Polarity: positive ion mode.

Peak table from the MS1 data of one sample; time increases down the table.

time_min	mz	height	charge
7.86	246.861	3.0e0	-
7.86	113.929	2.0e0	-
7.87	171.990	8.0e0	-
7.89	159.964	1.4e1	-
7.89	117.963	9.1e0	-
7.89	176.976	5.1e0	-
7.89	102.136	3.0e0	-
7.89	570.315	2.0e0	-
7.90	213.890	2.0e0	-
7.91	100.510	2.1e1	-
7.91	141.002	8.1e0	-
7.91	550.311	1.8e1	-
7.91	636.232	8.7e0	-
7.91	100.012	8.1e0	-
7.91	194.116	2.0e0	-
7.92	110.021	2.8e1	-
7.92	258.890	1.4e1	-
7.92	143.961	1.3e1	-
7.92	156.973	1.3e1	-
7.92	114.973	1.2e1	-
7.92	303.897	9.1e0	-
7.92	110.524	7.1e0	-
7.92	538.201	3.0e0	-
7.93	164.003	3.0e0	-
7.94	159.961	1.4e1	-
7.94	182.200	4.1e0	-
7.95	115.966	1.5e1	-
7.96	125.967	5.1e0	-
7.97	184.985	1.6e1	-
7.97	182.985	1.8e1	-
7.97	679.264	8.1e0	-
7.99	637.226	5.5e0	-
7.99	102.129	5.1e0	-
7.99	102.503	2.0e0	-
8.00	171.999	1.5e1	-
8.00	112.964	1.5e1	-
8.01	102.096	5.1e0	-
8.01	178.998	3.0e0	-
8.02	438.208	2.0e0	-
8.02	241.891	1.3e1	-
8.02	143.960	1.2e1	-
8.02	142.962	5.1e0	-
8.03	117.967	1.0e1	-
8.03	125.968	4.1e0	-
8.05	301.257	1.7e1	-
8.05	140.995	1.1e1	-
8.06	115.967	2.4e1	-
8.06	154.997	1.7e1	-
8.06	139.023	6.1e0	-
8.06	101.501	2.0e0	-
8.07	149.959	7.3e0	-
8.08	111.522	1.1e1	-
8.08	109.520	5.1e0	-
8.11	159.972	1.2e1	-
8.11	273.181	4.1e0	-
8.12	113.018	1.1e1	-
8.12	195.917	5.1e0	-
8.13	165.989	1.0e1	-
8.13	102.091	7.8e0	-
8.13	236.951	7.1e0	-
8.13	147.974	3.0e0	-
8.14	124.956	5.1e0	-
8.14	110.524	5.1e0	-
8.15	258.888	1.4e1	-
8.17	467.277	7.1e0	-
8.18	156.965	9.1e0	-
8.19	145.934	1.6e1	-
8.19	115.965	1.2e1	-
8.19	163.999	3.0e0	-
8.20	111.986	1.9e1	-
8.20	223.996	5.1e0	-
8.20	183.990	3.0e0	-
8.20	102.507	2.0e0	-
8.21	229.200	4.1e0	-
8.21	259.899	4.1e0	-
8.22	165.985	8.1e0	-
8.22	149.958	7.8e0	-
8.23	184.987	1.8e1	-
8.23	100.012	4.1e0	-
8.23	149.130	2.0e0	-
8.24	112.965	1.4e1	-
8.24	158.009	1.7e1	-
8.24	112.520	1.0e1	-
8.24	211.162	8.1e0	-
8.24	101.070	5.1e0	-
8.24	393.244	2.0e0	-
8.25	102.021	8.1e0	-
8.25	116.978	4.1e0	-
8.25	160.982	3.0e0	-
8.26	100.961	4.1e0	-
8.26	307.095	4.1e0	-
8.28	171.992	1.8e1	-
8.29	102.016	1.1e1	-
8.30	236.945	9.1e0	-
8.30	131.972	4.1e0	-
8.30	286.880	3.0e0	-
8.30	228.199	2.5e1	-
8.30	143.963	1.2e1	-
8.30	140.994	1.1e1	-
8.30	155.981	5.0e0	-
8.31	125.969	6.1e0	-
8.34	115.968	1.8e1	-
8.34	100.016	5.1e0	-
8.34	145.000	3.0e0	-
8.35	111.982	2.1e1	-
8.35	182.987	2.0e1	-
8.35	145.937	1.5e1	-
8.36	159.971	1.2e1	-
8.36	303.885	1.0e1	-
8.36	199.991	6.1e0	-
8.36	101.008	3.0e0	-
8.37	165.986	6.1e0	-
8.38	154.993	2.0e1	-
8.39	114.971	9.1e0	-
8.39	140.958	6.4e0	-
8.39	275.202	4.1e0	-
8.39	102.134	3.0e0	-
8.40	112.961	1.2e1	-
8.40	130.006	1.0e1	-
8.40	259.892	4.1e0	-
8.41	102.091	7.1e0	-
8.41	185.978	2.0e0	-
8.42	113.017	8.9e0	-
8.42	126.962	6.1e0	-
8.44	127.971	5.1e0	-
8.44	139.025	2.0e0	-
8.45	158.154	4.1e0	-
8.45	102.088	3.0e0	-
8.45	144.993	3.0e0	-
8.46	112.518	9.1e0	-
8.46	137.989	5.1e0	-
8.46	306.903	3.0e0	-
8.47	143.963	1.6e1	-
8.49	187.967	5.8e0	-
8.50	100.509	1.9e1	-
8.50	100.013	6.1e0	-
8.51	115.963	2.1e1	-
8.51	158.002	1.4e1	-
8.52	111.523	1.5e1	-
8.52	101.510	7.2e0	-
8.52	147.974	9.1e0	-
8.53	110.524	5.1e0	-
8.53	124.960	4.1e0	-
8.54	159.967	1.7e1	-
8.54	145.935	1.7e1	-
8.55	111.987	2.4e1	-
8.56	110.020	3.3e1	-
8.56	171.999	1.6e1	-
8.56	117.967	6.1e0	-
8.57	258.891	1.2e1	-
8.57	139.993	1.7e1	-
8.58	143.961	1.3e1	-
8.58	147.974	9.1e0	-
8.58	130.007	7.4e0	-
8.59	112.957	1.3e1	-
8.60	213.890	5.1e0	-
8.61	223.993	6.1e0	-
8.62	137.989	7.8e0	-
8.62	137.965	5.2e0	-
8.62	450.262	3.0e0	-
8.63	111.522	2.1e1	-
8.63	114.973	1.7e1	-
8.63	291.205	4.1e0	-
8.63	169.979	1.9e1	-
8.63	113.021	1.0e1	-
8.64	187.961	9.1e0	-
8.65	184.988	1.0e1	-
8.66	155.998	3.0e0	-
8.68	139.989	1.9e1	-
8.69	337.280	8.1e0	-
8.69	100.015	5.1e0	-
8.70	112.518	1.3e1	-
8.71	117.961	1.1e1	-
8.71	176.977	6.1e0	-
8.71	124.953	5.1e0	-
8.72	182.982	1.7e1	-
8.72	159.971	1.3e1	-
8.72	147.972	6.1e0	-
8.73	158.008	1.7e1	-
8.74	149.955	1.0e1	-
8.74	201.012	7.2e0	-
8.75	144.982	6.1e0	-
8.78	111.984	2.5e1	-
8.80	159.960	1.4e1	-
8.81	100.509	2.6e1	-
8.81	114.970	1.1e1	-
8.81	147.972	6.6e0	-
8.81	102.021	5.8e0	-
8.82	112.960	1.4e1	-
8.82	114.017	3.0e0	-
8.83	145.931	1.1e1	-
8.84	169.984	2.0e1	-
8.84	156.972	1.4e1	-
8.84	130.008	9.1e0	-
8.85	140.998	9.1e0	-
8.86	303.900	1.2e1	-
8.87	143.964	1.2e1	-
8.88	111.522	2.0e1	-
8.88	169.977	1.9e1	-
8.88	131.979	4.1e0	-
8.89	171.992	1.2e1	-
8.90	241.890	1.9e1	-
8.90	117.962	9.1e0	-
8.90	139.022	4.1e0	-
8.92	144.981	8.1e0	-
8.93	111.986	1.9e1	-
8.93	114.973	6.5e0	-
8.93	201.977	3.0e0	-
8.94	185.983	4.1e0	-
8.95	112.960	1.7e1	-
8.95	108.966	6.1e0	-
8.95	138.983	4.4e0	-
8.95	182.186	3.0e0	-
8.96	126.958	7.1e0	-
8.96	102.096	5.1e0	-
8.97	117.934	6.1e0	-
8.97	137.994	3.0e0	-
8.97	393.114	2.0e0	-
8.99	105.072	3.4e1	-
9.00	111.983	2.2e1	-
9.00	241.881	1.5e1	-
9.00	486.097	1.3e1	-
9.00	157.999	1.1e1	-
9.00	130.009	9.1e0	-
9.00	142.968	6.6e0	-
9.01	409.168	3.9e1	-
9.01	114.975	8.1e0	-
9.01	149.033	6.1e0	-
9.01	144.988	5.1e0	-
9.01	100.510	2.1e1	-
9.01	487.097	8.1e0	-
9.01	114.017	4.1e0	-
9.02	474.259	3.5e1	-
9.03	149.954	5.2e0	-
9.03	112.085	2.0e0	-
9.04	110.523	6.1e0	-
9.04	288.309	6.1e0	-
9.04	164.001	3.0e0	-
9.06	145.926	1.0e1	-
9.06	101.071	5.1e0	-
9.08	115.965	2.3e1	-
9.08	113.017	1.3e1	-
9.08	213.903	4.1e0	-
9.08	153.000	3.0e0	-
9.09	111.982	1.9e1	-
9.09	154.996	1.6e1	-
9.09	112.964	1.4e1	-
9.09	143.960	1.4e1	-
9.09	466.211	1.3e1	-
9.09	410.171	1.0e1	-
9.10	409.174	3.8e1	-
9.11	169.979	1.7e1	-
9.11	147.971	9.1e0	-
9.11	102.015	6.1e0	-
9.11	101.969	3.0e0	-
9.12	165.994	6.1e0	-
9.12	143.043	5.1e0	-
9.12	139.988	2.2e1	-
9.12	130.013	8.1e0	-
9.12	199.988	6.1e0	-
9.14	158.008	1.4e1	-
9.14	112.520	1.0e1	-
9.14	142.994	3.0e0	-
9.14	155.973	3.0e0	-
9.15	258.894	1.8e1	-
9.15	101.075	6.1e0	-
9.16	169.982	2.2e1	-
9.17	147.963	6.1e0	-
9.17	143.966	1.5e1	-
9.18	110.519	4.1e0	-
9.18	476.248	2.0e0	-
9.19	158.003	1.6e1	-
9.19	114.974	1.2e1	-
9.19	130.010	8.1e0	-
9.19	137.975	4.1e0	-
9.19	128.036	2.0e0	-
9.20	106.070	2.0e0	-
9.21	154.993	1.5e1	-
9.22	486.087	6.1e0	-
9.23	184.985	1.7e1	-
9.23	433.241	1.5e1	-
9.23	102.013	7.1e0	-
9.23	243.885	5.1e0	-
9.23	167.979	3.0e0	-
9.23	182.988	1.5e1	-
9.23	171.994	1.4e1	-
9.23	101.513	5.1e0	-
9.23	102.512	4.1e0	-
9.24	277.183	5.1e0	-
9.24	182.201	3.0e0	-
9.25	184.989	1.6e1	-
9.25	119.050	4.1e0	-
9.26	121.064	1.1e1	-
9.26	149.957	5.1e0	-
9.26	476.270	3.0e0	-
9.27	486.117	6.1e0	-
9.28	100.012	7.1e0	-
9.28	145.930	1.7e1	-
9.28	143.963	1.3e1	-
9.28	131.970	3.0e0	-
9.29	105.073	1.3e1	-
9.31	159.971	1.1e1	-
9.31	140.996	1.1e1	-
9.32	114.973	1.0e1	-
9.32	165.987	8.1e0	-
9.33	169.985	1.4e1	-
9.33	124.954	5.1e0	-
9.34	142.992	9.9e0	-
9.34	236.934	7.0e0	-
9.34	171.993	1.4e1	-
9.34	156.965	1.1e1	-
9.34	102.032	6.1e0	-
9.34	144.989	6.1e0	-
9.35	112.962	1.1e1	-
9.37	101.506	3.0e0	-
9.38	241.891	2.1e1	-
9.39	126.958	7.3e0	-
9.39	111.986	1.8e1	-
9.40	149.954	5.1e0	-
9.40	391.293	4.1e0	-
9.42	159.965	1.3e1	-
9.43	100.511	2.2e1	-
9.43	112.518	1.0e1	-
9.44	115.964	1.9e1	-
9.44	158.002	1.5e1	-
9.44	111.522	1.3e1	-
9.44	102.018	6.1e0	-
9.44	165.991	6.1e0	-
9.45	115.967	1.8e1	-
9.45	149.947	7.1e0	-
9.45	287.929	2.0e0	-
9.45	169.981	1.5e1	-
9.45	101.011	6.0e0	-
9.46	129.950	4.1e0	-
9.47	130.011	1.0e1	-
9.47	171.155	5.1e0	-
9.48	110.525	5.1e0	-
9.48	247.889	2.0e0	-
9.49	182.986	1.4e1	-
9.49	117.962	1.1e1	-
9.50	156.968	6.1e0	-
9.50	101.506	3.0e0	-
9.51	111.519	1.9e1	-
9.52	111.986	2.0e1	-
9.52	158.005	1.4e1	-
9.52	140.999	1.0e1	-
9.53	143.037	5.1e0	-
9.54	156.986	9.1e0	-
9.55	154.994	1.9e1	-
9.55	169.978	1.3e1	-
9.55	117.937	1.0e1	-
9.55	117.968	7.1e0	-
9.55	160.986	4.3e0	-
9.55	125.966	3.8e0	-
9.55	139.018	3.0e0	-
9.55	308.911	2.0e0	-
9.56	147.937	3.0e0	-
9.56	111.981	1.9e1	-
9.56	130.003	5.1e0	-
9.57	102.031	4.1e0	-
9.58	140.989	1.1e1	-
9.58	179.065	2.0e0	-
9.59	182.985	1.3e1	-
9.59	149.955	8.1e0	-
9.61	142.962	6.1e0	-
9.61	161.970	2.0e0	-
9.61	139.989	2.5e1	-
9.61	102.123	3.0e0	-
9.61	101.511	2.0e0	-
9.62	144.985	7.1e0	-
9.62	100.958	3.0e0	-
9.63	112.960	1.2e1	-
9.63	303.889	1.2e1	-
9.63	110.959	4.1e0	-
9.63	111.437	2.0e0	-
9.65	110.019	3.3e1	-
9.65	153.992	9.5e0	-
9.66	140.993	1.0e1	-
9.66	102.087	8.0e0	-
9.66	101.966	3.0e0	-
9.67	115.968	1.7e1	-
9.67	169.979	1.2e1	-
9.67	293.209	7.1e0	-
9.68	118.965	3.0e0	-
9.69	112.519	1.4e1	-
9.70	275.213	1.1e1	-
9.72	112.519	1.4e1	-
9.73	111.986	1.3e1	-
9.73	100.009	7.1e0	-
9.74	143.039	4.1e0	-
9.75	100.510	2.6e1	-
9.75	111.522	1.8e1	-
9.75	131.972	5.1e0	-
9.76	100.955	2.0e0	-
9.76	304.890	2.0e0	-
9.77	139.991	3.0e1	-
9.77	241.889	2.4e1	-
9.78	159.970	1.5e1	-
9.78	158.007	1.5e1	-
9.78	145.951	1.4e1	-
